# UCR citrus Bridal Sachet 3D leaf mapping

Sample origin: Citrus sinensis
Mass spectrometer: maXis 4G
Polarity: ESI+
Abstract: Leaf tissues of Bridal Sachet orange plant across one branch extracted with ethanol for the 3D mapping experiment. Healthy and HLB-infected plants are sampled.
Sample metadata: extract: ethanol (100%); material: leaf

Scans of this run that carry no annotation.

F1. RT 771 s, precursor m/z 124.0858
124.086|1.000
123.963|0.143
123.090|0.114
124.036|0.112
124.139|0.036

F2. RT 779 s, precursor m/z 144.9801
121.965|1.000
144.981|0.490
123.961|0.134
131.961|0.114

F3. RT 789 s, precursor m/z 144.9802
121.964|1.000
144.979|0.406
123.963|0.224
131.959|0.099

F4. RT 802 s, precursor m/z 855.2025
855.206|1.000
371.097|0.259
355.069|0.199
299.060|0.177
356.066|0.161
372.098|0.148
447.136|0.125
359.028|0.123
301.061|0.114
300.058|0.101
373.100|0.101
446.115|0.099
227.043|0.098
225.041|0.096
281.051|0.092
285.004|0.092
286.013|0.092
225.064|0.087
241.089|0.085
360.015|0.080
851.246|0.074
149.050|0.072
288.006|0.067
430.086|0.067
361.016|0.065
445.117|0.061
209.004|0.060
210.011|0.060
297.083|0.060
417.028|0.060
266.994|0.058
240.941|0.056
285.195|0.054
763.939|0.054
210.116|0.052
293.164|0.052

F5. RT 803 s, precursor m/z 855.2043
855.207|1.000
371.099|0.128
285.012|0.120
225.040|0.115
356.068|0.103
355.066|0.095
372.098|0.089
268.000|0.058
299.042|0.057
298.080|0.056
224.064|0.046
357.066|0.046
373.094|0.045
430.097|0.044
286.004|0.043
446.119|0.043
447.115|0.043
343.015|0.040
445.127|0.038
283.034|0.037
301.054|0.036
324.985|0.035
223.060|0.034
192.980|0.033
227.038|0.032
358.064|0.032
192.085|0.031
342.014|0.030
374.100|0.029
282.048|0.028
628.462|0.027
224.023|0.026
818.311|0.026
853.260|0.026
374.071|0.025
852.448|0.025

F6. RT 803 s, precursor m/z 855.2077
855.204|1.000
299.060|0.265
355.068|0.255
371.101|0.209
372.101|0.181
447.124|0.181
373.107|0.167
225.039|0.157
270.970|0.110
356.067|0.102
285.008|0.096
281.049|0.092
223.062|0.078
357.068|0.078
288.034|0.076
137.095|0.068
446.118|0.064
810.000|0.062
208.035|0.054
579.108|0.054
416.021|0.052
448.113|0.052
520.141|0.052
301.078|0.050
283.024|0.046
358.040|0.046
365.111|0.046
375.066|0.046
517.331|0.044
165.064|0.042
198.882|0.042
209.022|0.042
284.014|0.042
326.817|0.042
360.010|0.042
374.096|0.042

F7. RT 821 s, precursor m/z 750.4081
709.380|1.000
710.392|0.527
711.383|0.386
712.378|0.227
693.352|0.148
471.158|0.109
653.321|0.081
387.214|0.080
333.067|0.079
694.341|0.066
487.193|0.064
271.081|0.059
709.308|0.059
637.297|0.051
695.355|0.051
521.220|0.046
503.205|0.045
679.304|0.045
545.862|0.043
309.025|0.042
495.287|0.042
710.333|0.042
303.037|0.041
431.119|0.041
655.319|0.041
331.141|0.039
191.143|0.038
254.141|0.038
505.175|0.038
523.219|0.038
497.867|0.035
273.074|0.034
488.208|0.034
273.901|0.033
212.989|0.031
295.139|0.031

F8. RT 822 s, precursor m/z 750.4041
709.383|1.000
711.378|0.446
710.387|0.359
693.353|0.148
712.384|0.132
695.348|0.108
219.096|0.077
237.099|0.058
505.206|0.052
387.228|0.046
331.151|0.045
271.076|0.042
242.054|0.032
710.473|0.032
471.145|0.030

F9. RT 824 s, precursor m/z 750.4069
709.379|1.000
710.387|0.342
711.378|0.279
693.356|0.133
712.394|0.096
331.143|0.094
695.343|0.068
709.325|0.066
637.287|0.053
147.125|0.046
710.293|0.044
269.095|0.043
631.422|0.043
693.259|0.041
489.177|0.039
694.355|0.039
255.024|0.030
271.075|0.030

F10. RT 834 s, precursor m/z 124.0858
124.086|1.000
123.092|0.145
124.035|0.105
123.964|0.086
124.055|0.022
123.164|0.019
122.968|0.009

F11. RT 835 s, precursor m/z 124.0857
124.086|1.000
83.060|0.021

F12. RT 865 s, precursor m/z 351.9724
220.953|1.000
237.979|0.571
215.997|0.473
305.964|0.473
195.965|0.342
152.963|0.288
226.951|0.229
311.913|0.176
173.989|0.151
323.987|0.137
90.975|0.127
310.124|0.122
221.952|0.117
246.977|0.117
80.947|0.102
217.043|0.102
111.080|0.098
216.988|0.098
223.132|0.098
309.087|0.098
285.893|0.093
306.019|0.093
284.818|0.088
305.901|0.078
216.923|0.068
295.162|0.068
196.911|0.063
349.181|0.059

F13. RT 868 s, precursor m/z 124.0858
124.085|1.000
83.061|0.013

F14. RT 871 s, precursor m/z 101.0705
101.070|1.000
82.939|0.039

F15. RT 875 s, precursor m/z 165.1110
165.112|1.000
148.090|0.298
125.079|0.270
137.087|0.144
107.070|0.121
150.089|0.107
124.087|0.102
107.054|0.093
147.090|0.088

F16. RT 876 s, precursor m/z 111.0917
111.088|1.000
88.008|0.270
101.039|0.129
100.948|0.109
97.007|0.074

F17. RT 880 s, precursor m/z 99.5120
97.009|1.000
98.007|0.431
88.004|0.405
89.003|0.077
87.008|0.062
94.953|0.049
92.947|0.038
74.935|0.032

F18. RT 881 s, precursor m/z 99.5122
98.007|1.000
97.010|0.821
88.005|0.719
79.998|0.245
79.001|0.161
96.010|0.130
89.002|0.121
97.093|0.116
83.997|0.112
75.947|0.089

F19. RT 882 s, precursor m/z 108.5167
96.013|1.000
87.004|0.701
98.013|0.346
97.008|0.327
106.033|0.318
94.015|0.308
97.029|0.308
106.016|0.243
85.050|0.215

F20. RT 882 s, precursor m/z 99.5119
97.009|1.000
78.000|0.347
89.002|0.337
96.008|0.311
87.003|0.181
88.003|0.166
88.107|0.114
74.937|0.104
88.035|0.083
88.868|0.067

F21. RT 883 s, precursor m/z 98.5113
96.010|1.000
87.004|0.503
88.006|0.176
79.020|0.158
88.951|0.158
86.003|0.133
97.007|0.127
90.948|0.073

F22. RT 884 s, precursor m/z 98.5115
87.004|1.000
96.009|0.922
95.010|0.120
78.000|0.099

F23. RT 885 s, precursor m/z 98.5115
87.004|1.000
96.008|0.782
78.000|0.150
95.012|0.125
88.011|0.108
86.013|0.052

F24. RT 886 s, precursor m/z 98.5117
96.008|1.000
87.004|0.669
90.947|0.101
97.009|0.079
90.990|0.077
87.025|0.068
86.010|0.064
77.998|0.059
87.999|0.051
92.945|0.051

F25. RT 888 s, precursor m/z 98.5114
96.008|1.000
87.004|0.543
88.074|0.069
88.017|0.059
88.945|0.051
90.944|0.038

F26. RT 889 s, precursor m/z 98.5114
87.005|1.000
96.009|0.569
88.005|0.161
96.082|0.110

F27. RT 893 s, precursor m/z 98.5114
96.008|1.000
87.004|0.786
86.007|0.111
95.012|0.108
77.999|0.078
97.007|0.065
89.939|0.033
88.024|0.032

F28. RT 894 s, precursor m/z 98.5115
87.004|1.000
96.008|0.954
86.005|0.104
88.024|0.066
90.946|0.047
77.999|0.035

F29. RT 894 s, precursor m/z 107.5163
86.007|1.000
97.952|0.466
95.011|0.384
77.002|0.233
88.932|0.218
86.085|0.135

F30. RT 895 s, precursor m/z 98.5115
87.004|1.000
96.008|0.815
86.005|0.071
90.946|0.063
77.999|0.059
88.950|0.050
95.010|0.039
88.025|0.036

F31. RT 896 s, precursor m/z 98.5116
96.009|1.000
87.005|0.824
95.011|0.094
90.945|0.072
86.006|0.052
87.068|0.049
92.945|0.030

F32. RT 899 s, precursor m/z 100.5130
87.006|1.000
96.008|0.613
88.022|0.172
79.019|0.093
98.003|0.093
88.005|0.064
77.998|0.055
90.963|0.052

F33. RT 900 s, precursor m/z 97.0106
87.004|1.000
86.007|0.124
97.010|0.120
77.998|0.080
90.947|0.080
95.012|0.049

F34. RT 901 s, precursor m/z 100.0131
87.004|1.000
96.009|0.521
98.007|0.155
92.126|0.086
88.005|0.075
78.000|0.073
89.002|0.058
90.948|0.054
97.010|0.054
88.952|0.041
96.119|0.041
96.133|0.037

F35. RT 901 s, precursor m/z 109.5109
87.006|1.000
96.010|0.337
97.012|0.086
98.011|0.072
77.999|0.058
99.948|0.057
86.007|0.049
88.006|0.043
106.014|0.039
95.014|0.031

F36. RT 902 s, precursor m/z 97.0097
87.006|1.000
83.000|0.164
88.006|0.134
88.955|0.134
77.999|0.099
90.960|0.061
